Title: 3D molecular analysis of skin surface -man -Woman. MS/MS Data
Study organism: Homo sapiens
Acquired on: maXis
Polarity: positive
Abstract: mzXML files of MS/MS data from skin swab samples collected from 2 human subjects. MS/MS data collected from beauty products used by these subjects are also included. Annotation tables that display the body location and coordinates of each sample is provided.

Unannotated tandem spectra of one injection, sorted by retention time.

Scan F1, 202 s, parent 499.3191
strong (>30%): 151.0402 153.0501 185.0799
medium (5-30%): 130.1297 169.0473 222.9370 233.0809 275.0909 313.0927 493.7556

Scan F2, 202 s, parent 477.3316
strong (>30%): 238.0994 247.0710 263.0850 279.1409 297.1450 315.1547 351.1592 390.1453 441.1769
medium (5-30%): 213.0877

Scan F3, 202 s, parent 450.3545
strong (>30%): 201.0630 221.1385 271.0709 271.0970 318.2124 363.1123 369.2231 392.2507 409.0968 416.7098

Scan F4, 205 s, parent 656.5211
strong (>30%): 182.0996 229.1051 242.1391 381.0230 481.7250 544.9705 574.2827 601.1288 644.3828 653.3408

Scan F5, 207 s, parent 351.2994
strong (>30%): 184.9515 211.9910 214.0237 253.0336 257.2478 277.1390 294.8323 333.4145 349.1634 349.1941

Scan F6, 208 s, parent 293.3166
strong (>30%): 102.0911 140.1033 142.1194 160.1298 223.1424 232.2905 251.9681 259.0636 291.1541 291.2254

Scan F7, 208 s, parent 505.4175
strong (>30%): 210.1125 232.1310 276.1561 295.6871 342.1947 431.2499 433.0823 470.0624 472.2262 483.2768

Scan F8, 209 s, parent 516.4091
strong (>30%): 133.0835 513.7994 514.3061 514.8235
medium (5-30%): 211.1748 279.1134 466.2481 477.6550 505.2961 505.7837

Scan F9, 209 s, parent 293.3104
strong (>30%): 153.1267 160.1346 161.1397 189.0435 196.9681 231.0942 237.0701 251.0404 268.0919 291.2311

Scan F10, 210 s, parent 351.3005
strong (>30%): 124.0827 220.9424 222.0884 234.9270 235.1009 261.1075 291.1472 328.0627 349.1194 349.1714

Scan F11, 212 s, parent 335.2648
strong (>30%): 188.8548 222.9729 231.0155 242.9789 270.8714 278.2497 279.9782 295.0510 297.0194 315.2066

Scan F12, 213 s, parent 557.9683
strong (>30%): 222.0528 245.1953 273.8892 325.9039 357.1356 398.1050 495.0746 555.3479 555.6920 556.2691
